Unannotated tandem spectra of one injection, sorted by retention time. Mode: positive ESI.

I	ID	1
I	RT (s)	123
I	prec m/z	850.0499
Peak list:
807.997 1000
809.002 180
227.925 160
543.957 157
540.477 154
288.921 151
299.928 151
620.999 131
80.949 128
320.920 128
412.972 125
514.968 122
523.888 122
243.944 119
356.380 119
316.018 113
298.923 110
429.495 110
126.048 108
321.933 108
341.094 105
229.919 96

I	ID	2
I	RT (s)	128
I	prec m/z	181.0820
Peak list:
159.968 1000
181.082 643
113.964 567
141.959 544
177.984 505
97.967 462
131.973 357
111.967 243
123.041 229
134.022 210
115.977 171
114.941 138
97.009 121
109.066 121
146.978 115
142.964 111
95.972 108
99.949 108
120.958 98
141.925 95
139.960 89
156.979 85

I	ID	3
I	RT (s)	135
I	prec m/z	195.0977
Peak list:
195.096 1000
135.047 122
178.077 107
89.062 104
177.133 104
123.043 101
147.118 99
134.965 96
138.069 96
122.016 93
172.017 90
128.026 87
134.989 87
135.114 78
83.078 70
152.972 61
177.029 58

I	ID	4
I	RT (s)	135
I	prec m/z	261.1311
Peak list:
261.127 1000
135.944 143
201.012 131
214.054 129
177.042 123
176.964 103
148.988 86
245.022 86
159.973 77
233.073 77
221.028 66
181.078 60
202.991 54

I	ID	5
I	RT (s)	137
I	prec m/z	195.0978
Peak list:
138.063 1000
139.071 949
162.993 564
125.038 551
135.045 538
149.014 538
161.064 538
163.100 513
184.946 500
159.084 487
176.121 462
164.104 449
173.011 449
143.998 436
177.035 436
170.999 397
134.954 385
114.952 372
133.063 359
193.115 359
120.079 346
158.993 346

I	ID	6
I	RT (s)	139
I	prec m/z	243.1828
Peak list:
243.185 1000
123.111 147
219.015 107
102.089 96
194.999 88
99.047 86
193.141 85
179.106 78
159.969 74
185.989 74
203.997 73
103.089 71
173.010 71
97.967 64
232.977 64
114.980 61
117.069 61
208.997 61
134.976 56
186.990 56
202.920 56
159.946 49

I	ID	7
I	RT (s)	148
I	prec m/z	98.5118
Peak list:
87.005 1000
96.010 448
77.999 209
76.018 110
89.001 102
80.010 97
82.986 71

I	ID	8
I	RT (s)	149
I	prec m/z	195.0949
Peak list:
195.094 1000
138.064 208
135.041 178
163.093 135
85.947 132
148.029 132
93.068 129
145.081 125
174.988 119
163.067 112
182.079 109
192.071 109
192.997 109
159.088 102
174.054 96
154.948 89
92.939 86
137.093 79
176.126 79
128.997 53
176.108 46

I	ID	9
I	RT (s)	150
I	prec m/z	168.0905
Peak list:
84.961 1000
125.984 350
81.068 314
146.004 197
131.002 175
145.058 166
133.055 161
165.051 157
149.020 144
143.992 139
113.146 135
152.000 121
150.127 117
125.094 108
136.896 90
113.964 81
109.067 54

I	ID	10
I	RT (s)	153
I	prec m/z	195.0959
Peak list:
195.097 1000
135.044 588
138.065 251
156.059 213
146.041 199
135.084 190
178.991 190
151.967 180
171.013 180
171.037 171
170.996 161
93.069 152
152.999 152
154.075 152
123.043 147
172.994 142
90.948 133
176.939 128
161.010 123
139.007 118
141.864 109
147.034 109

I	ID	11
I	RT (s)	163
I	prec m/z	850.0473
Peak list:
808.002 1000
809.005 288
115.037 181
850.047 155
645.491 131
628.029 122
644.016 120
511.933 114
406.152 111
768.639 107
671.344 85
225.096 81
235.791 81
83.020 79
679.003 76
376.959 74
446.719 74
805.147 74
247.928 72
384.903 72
795.018 72
211.059 70

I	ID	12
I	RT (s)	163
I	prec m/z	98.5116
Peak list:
87.004 1000
96.009 459
78.000 287
94.028 123
95.989 92
90.946 79
78.069 46
88.036 46

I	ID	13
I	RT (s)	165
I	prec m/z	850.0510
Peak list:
808.004 1000
471.957 202
850.052 202
808.989 193
324.933 142
568.492 135
615.160 135
301.072 133
229.917 130
577.839 123
412.950 120
698.439 120
653.922 111
538.048 105
564.985 99
319.929 96
811.024 96
288.855 93
298.811 93
664.864 93
354.978 90
470.926 90

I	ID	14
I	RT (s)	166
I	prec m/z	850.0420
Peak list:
808.000 1000
809.001 295
301.075 134
487.188 128
679.471 123
504.938 118
808.917 116
579.802 113
541.968 108
273.873 103
655.260 101
310.993 96
596.765 91
366.904 86
648.524 86
249.898 83
471.965 83
425.037 81
563.987 81
420.957 78
573.010 78
254.943 76

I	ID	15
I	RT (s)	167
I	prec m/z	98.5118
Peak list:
87.003 1000
96.010 259
94.034 123
80.991 112
96.863 48

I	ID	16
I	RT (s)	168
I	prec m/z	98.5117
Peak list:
87.003 1000
96.009 632
78.000 346
83.087 105
79.021 102
85.024 88
74.974 54

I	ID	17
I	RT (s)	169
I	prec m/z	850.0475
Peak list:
808.003 1000
301.078 302
675.975 220
675.935 200
809.016 196
808.947 188
529.135 167
810.042 163
227.946 159
227.897 155
642.422 155
695.982 155
334.055 147
758.350 143
226.995 139
324.893 139
751.115 139
785.080 135
363.803 131
449.955 131
640.650 131
517.009 127

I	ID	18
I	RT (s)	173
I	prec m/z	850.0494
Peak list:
807.999 1000
808.995 244
258.984 152
341.060 152
260.961 139
211.083 136
319.941 136
496.080 130
273.832 127
286.911 123
262.013 120
232.921 114
302.875 114
371.952 108
810.019 108
655.959 104
218.967 101
328.960 101
753.875 101
420.841 98
603.096 98
573.335 95

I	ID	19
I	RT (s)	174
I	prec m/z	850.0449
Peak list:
807.995 1000
370.846 188
808.998 188
458.755 174
563.973 174
181.088 160
228.912 153
224.998 149
739.773 149
752.178 146
453.313 142
234.964 135
460.986 132
631.826 132
317.946 128
462.957 125
798.462 125
233.075 118
435.821 118
658.497 118
304.008 115
439.855 115

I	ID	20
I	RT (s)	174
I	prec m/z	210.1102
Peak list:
210.112 1000
90.948 104
123.079 101
126.981 101
79.055 96
170.023 96
186.990 92
99.003 89
84.959 87
163.134 75
83.084 71
149.130 71
168.937 66
191.941 59
105.032 52
123.031 35
176.976 26

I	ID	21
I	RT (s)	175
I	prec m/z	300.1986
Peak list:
193.136 1000
300.198 566
102.090 431
184.171 267
123.116 219
216.127 198
112.935 177
161.019 142
102.031 139
84.078 135
202.109 135
216.083 135
84.962 128
211.096 128
159.067 122
228.125 122
130.985 115
81.066 111
103.088 111
185.052 108
261.065 104
167.025 101

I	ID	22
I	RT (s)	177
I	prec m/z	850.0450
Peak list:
807.999 1000
299.927 369
543.955 254
84.042 194
668.384 175
342.998 168
655.978 157
675.983 153
452.943 149
480.871 149
446.993 142
278.186 134
457.902 134
716.874 134
638.944 131
809.020 131
850.046 131
166.932 127
175.990 123
337.970 119
719.823 119
500.777 112

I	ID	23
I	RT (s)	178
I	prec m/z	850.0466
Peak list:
807.996 1000
556.800 255
322.937 241
808.980 236
809.010 231
732.807 222
850.036 222
559.282 213
720.363 204
165.941 194
478.174 190
207.957 185
228.903 185
727.067 185
248.924 181
617.391 176
385.755 171
782.069 167
363.279 162
488.943 162
391.934 153
722.781 153

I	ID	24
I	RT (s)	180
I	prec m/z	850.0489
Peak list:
808.001 1000
808.998 312
245.936 143
451.946 136
248.914 104
522.946 97
314.835 95
624.013 95
677.010 91
679.760 91
368.824 89
584.933 89
252.905 87
171.050 82
642.955 80
344.939 78
427.915 78
434.928 76
303.002 74
391.923 74
211.034 71
491.686 71

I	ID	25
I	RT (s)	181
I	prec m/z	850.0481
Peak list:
808.001 1000
611.807 170
850.048 170
808.984 167
695.982 119
559.792 114
362.329 109
467.872 109
227.924 96
254.968 94
339.940 94
634.988 94
810.013 86
185.128 84
319.037 84
209.068 81
234.914 81
248.913 81
320.946 81
402.765 81
481.889 81
644.019 81

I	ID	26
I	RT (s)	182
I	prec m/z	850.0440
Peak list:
808.002 1000
809.002 211
850.038 135
546.401 126
392.809 105
621.624 89
227.929 83
697.864 83
263.160 81
771.614 81
839.886 81
360.927 78
411.204 78
686.388 76
164.960 72
407.933 72
650.108 72
82.946 70
83.022 70
314.831 70
540.095 70
707.857 70

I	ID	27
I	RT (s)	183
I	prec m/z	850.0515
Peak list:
808.004 1000
850.048 313
469.009 147
507.948 147
161.031 137
151.002 125
656.831 125
808.998 125
717.283 121
491.501 118
202.109 115
563.896 115
616.973 115
642.353 115
259.944 112
176.989 109
482.478 109
528.047 109
697.389 109
226.915 105
395.826 105
640.913 105

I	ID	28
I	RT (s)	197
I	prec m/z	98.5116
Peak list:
87.004 1000
96.008 322
88.027 135
90.945 127
77.998 79

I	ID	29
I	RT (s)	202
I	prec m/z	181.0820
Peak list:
181.084 1000
159.969 329
89.063 297
139.077 274
155.083 237
161.990 219
140.951 201
143.023 201
111.973 196
116.933 192
128.984 169
158.026 160
138.985 155
113.963 146
109.063 137
178.037 128
158.946 123
97.968 119
101.093 119
141.957 114
171.064 114
142.072 110

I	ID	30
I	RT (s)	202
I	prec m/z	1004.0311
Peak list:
943.989 1000
944.988 450
135.003 158
664.745 115
423.709 96
787.565 96
950.842 86
415.019 79
476.729 79
731.748 79
519.101 77
646.885 77
985.040 77
780.054 74
886.685 74
517.754 72
582.865 72
943.816 72
673.810 69
770.552 69
334.977 62
535.759 62

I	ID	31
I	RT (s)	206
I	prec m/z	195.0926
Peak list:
135.043 1000
111.994 657
160.015 643
161.020 643
91.053 629
120.077 629
188.973 629
138.063 557
110.069 471
116.997 471
137.011 457
172.978 457
176.938 414
135.005 357
179.139 357
152.971 343
111.081 314
190.015 229

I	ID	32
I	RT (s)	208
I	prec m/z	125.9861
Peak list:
84.959 1000
98.021 160
99.005 134
119.003 134
82.066 123
111.001 108
87.103 45

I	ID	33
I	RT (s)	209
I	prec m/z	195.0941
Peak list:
135.043 1000
138.066 625
134.960 375
177.033 365
191.003 323
152.980 292
153.948 240
186.994 229

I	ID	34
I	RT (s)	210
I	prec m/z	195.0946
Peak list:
135.041 1000
107.048 533
151.034 467
179.105 411
136.964 374
139.074 374
111.994 346
190.054 337
170.961 327
189.006 308
138.073 299
158.999 299
126.989 280
187.987 252
82.943 243
179.020 234
144.957 206
111.972 178
154.100 150

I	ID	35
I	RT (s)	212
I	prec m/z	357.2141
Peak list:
250.154 1000
357.214 945
216.124 258
143.093 223
202.103 221
115.041 167
123.118 144
251.156 129
144.099 102
217.129 92
99.043 80
184.134 80
264.175 80
242.134 73
145.049 70
146.048 69
131.069 66
234.177 66
159.063 64
140.146 55
341.248 53
84.079 52

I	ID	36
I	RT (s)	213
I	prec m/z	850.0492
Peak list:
807.996 1000
375.330 176
808.990 162
522.787 134
245.931 131
236.958 116
706.860 114
287.085 108
695.669 105
299.926 102
465.129 102
357.101 99
420.119 99
520.872 99
129.099 97
684.700 94
714.798 94
320.890 91
484.214 91
815.093 91
225.108 88
268.922 88

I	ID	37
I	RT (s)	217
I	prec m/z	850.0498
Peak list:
808.012 1000
850.057 216
709.987 162
511.989 156
648.911 147
83.021 141
299.935 137
626.719 137
810.010 137
569.886 134
808.988 134
506.195 122
620.450 122
843.405 122
269.141 119
256.964 116
616.379 116
700.980 116
245.931 106
390.334 106
652.503 106
254.973 103

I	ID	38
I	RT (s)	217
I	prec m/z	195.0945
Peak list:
195.093 1000
135.045 994
98.983 385
137.062 273
181.115 267
107.046 261
172.030 261
182.078 230
113.949 193
148.970 174
138.065 168
170.952 168
165.005 155
178.991 149

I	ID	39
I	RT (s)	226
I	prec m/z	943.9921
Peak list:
943.985 1000
92.027 278
805.309 213
438.885 208
370.983 185
726.841 181
585.944 176
202.103 171
198.961 162
277.843 162
353.327 157
80.947 148
584.845 148
661.922 148
374.827 139
643.995 139
423.914 134
111.074 130
722.857 130
629.863 125
809.976 125
804.982 120

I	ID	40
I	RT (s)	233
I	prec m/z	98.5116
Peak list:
87.005 1000
96.011 811
97.008 318
84.958 180
86.007 157
77.997 152
96.994 143

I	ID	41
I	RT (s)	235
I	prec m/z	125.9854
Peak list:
84.960 1000
125.983 153
79.015 137

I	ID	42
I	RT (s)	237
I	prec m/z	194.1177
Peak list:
194.120 1000
138.067 344
149.018 321
128.992 252
154.051 252
81.030 225
115.023 216
174.994 202
164.053 193
146.057 179
151.965 170
157.024 170
121.099 165
136.049 161
133.006 142
146.961 142
148.984 133
188.997 119
107.047 115
134.866 115
170.985 101
171.994 101

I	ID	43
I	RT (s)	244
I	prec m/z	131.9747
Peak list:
86.096 1000
131.976 325
89.013 228
87.104 204
113.961 199
88.005 184
114.052 165
90.902 78

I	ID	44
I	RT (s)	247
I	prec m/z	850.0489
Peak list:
808.012 1000
144.976 437
809.004 354
161.025 231
263.116 188
715.446 179
278.861 170
315.017 166
555.002 166
329.143 162
674.361 162
680.734 162
254.966 153
513.260 148
155.978 144
227.923 144
720.715 144
801.476 144
325.057 140
352.958 140
416.903 140
582.571 140

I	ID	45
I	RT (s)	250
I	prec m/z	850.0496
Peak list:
808.003 1000
809.034 158
224.915 156
215.142 126
433.010 121
847.126 119
286.124 101
468.664 101
850.058 101
693.353 99
303.185 96
227.928 91
234.969 91
698.646 91
193.046 89
351.948 84
374.993 84
659.858 84
691.734 84
251.124 81
279.005 81
329.992 81

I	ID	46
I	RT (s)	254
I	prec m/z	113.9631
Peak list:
113.962 1000
104.030 318
91.023 293
86.975 268
90.946 102

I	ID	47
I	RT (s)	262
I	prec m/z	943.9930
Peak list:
943.992 1000
83.021 237
241.759 172
291.149 155
251.095 134
579.750 127
257.038 120
697.839 113
807.816 110
811.813 110
875.645 110
323.141 107
506.870 107
664.317 107
624.850 103
153.063 100
194.102 100
252.877 100
554.767 100
585.796 100
214.016 96
351.937 96

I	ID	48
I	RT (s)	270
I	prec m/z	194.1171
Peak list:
194.119 1000
135.047 330
89.062 280
138.066 246
170.986 235
135.120 197
176.116 197
81.069 170
131.003 136
115.957 133
123.043 133
137.062 114
116.964 102
149.010 102
136.852 99

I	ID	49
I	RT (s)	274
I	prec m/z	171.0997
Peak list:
171.098 1000
107.087 173
108.915 165
135.115 157
85.076 153
90.978 149
148.049 149
137.056 145
160.954 141
94.041 129
152.934 122
112.978 118
131.929 98
146.995 43

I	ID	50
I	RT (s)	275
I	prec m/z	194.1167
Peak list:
194.115 1000
135.044 427
174.992 255
138.069 243
116.994 220
137.054 220
136.042 161
98.982 153
177.054 149
152.112 137
107.053 133
175.806 133
149.063 129
154.967 125
109.958 118
147.119 114
173.222 55

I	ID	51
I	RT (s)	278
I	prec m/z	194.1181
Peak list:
194.119 1000
132.049 266
146.996 217
135.047 208
107.049 188
159.020 184
190.960 179
153.957 164
152.972 150
171.023 140
80.945 126
140.900 126
108.986 121
100.987 116
183.015 116
180.073 63
179.023 58
172.970 53

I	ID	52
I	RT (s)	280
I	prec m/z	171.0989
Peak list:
171.099 1000
131.928 219
151.009 195
132.006 178
111.079 146
97.990 136
128.080 125
129.934 125
145.016 125
88.952 115
167.957 115
149.927 112
165.003 108
84.962 98
85.941 80

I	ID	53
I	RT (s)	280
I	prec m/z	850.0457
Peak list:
808.010 1000
808.998 395
543.963 184
311.211 165
614.905 162
692.864 155
850.044 142
765.069 136
528.750 133
433.059 129
458.854 129
675.292 129
159.061 126
187.948 126
413.119 126
270.925 117
324.017 117
701.861 117
266.869 113
290.997 113
556.739 113
701.637 110

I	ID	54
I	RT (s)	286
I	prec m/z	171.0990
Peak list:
171.100 1000
109.064 136
112.026 117
169.089 104
116.007 101
126.088 101
90.899 99
110.973 99
132.003 99
152.117 99
143.004 96
125.096 93
125.991 93
131.929 91
152.868 91
116.968 88
98.988 80
153.091 80
111.079 77
146.992 77
108.956 45
125.961 45

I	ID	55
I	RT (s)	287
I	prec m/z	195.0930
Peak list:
135.044 1000
172.112 455
136.050 371
154.968 371
116.995 318
83.008 288
152.977 288
97.002 280
110.037 273
151.050 273
153.053 273
165.003 258
151.075 227
177.035 204
161.010 197
134.067 189
177.093 189
143.976 159
138.049 136

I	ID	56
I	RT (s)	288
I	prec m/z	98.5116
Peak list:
96.011 1000
87.004 689
78.002 271
96.971 164
88.951 161
87.025 147
95.008 124

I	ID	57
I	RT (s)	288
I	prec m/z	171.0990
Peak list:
171.097 1000
149.938 181
131.930 119
88.007 113
157.067 113
135.124 110
132.966 99
148.067 99
146.956 96
97.067 85
136.955 85
153.093 59
154.941 57
155.972 42

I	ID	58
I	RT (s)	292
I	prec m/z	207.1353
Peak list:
207.137 1000
125.988 233
100.991 187
163.091 153
187.115 134
131.001 122
148.050 115
166.983 107
164.117 95
116.970 92
186.088 92
189.010 88
163.114 69

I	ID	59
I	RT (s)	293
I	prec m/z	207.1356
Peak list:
207.136 1000
115.010 180
182.133 160
81.069 152
111.083 148
165.995 148
164.110 140
204.016 136
172.021 132
191.069 132
201.032 128
143.035 124
147.094 124
179.027 120
170.984 116
167.950 112
197.032 112
84.959 108
201.070 104
163.113 84
177.004 80

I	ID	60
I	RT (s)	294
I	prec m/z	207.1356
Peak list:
207.136 1000
183.135 153
182.125 122
117.052 116
163.105 102
115.077 96
191.128 96
180.152 94
189.159 94
187.938 91
170.952 76
138.005 34

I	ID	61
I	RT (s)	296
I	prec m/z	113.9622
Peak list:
113.964 1000
90.946 194
97.027 162
93.034 81
110.023 38

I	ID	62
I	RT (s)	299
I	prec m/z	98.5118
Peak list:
87.004 1000
96.009 195
74.975 128
97.009 99
82.013 39

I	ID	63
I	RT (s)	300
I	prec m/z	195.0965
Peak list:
171.993 1000
135.023 975
90.968 900
98.985 875
135.054 875
83.025 825
80.947 800
178.999 800
134.884 700
170.985 675
177.126 675
170.942 650
151.095 600
157.018 600
183.174 600
149.025 575
137.099 525

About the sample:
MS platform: maXis 4G
Run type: blank
Data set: Nobel twin study blood plasma
Repository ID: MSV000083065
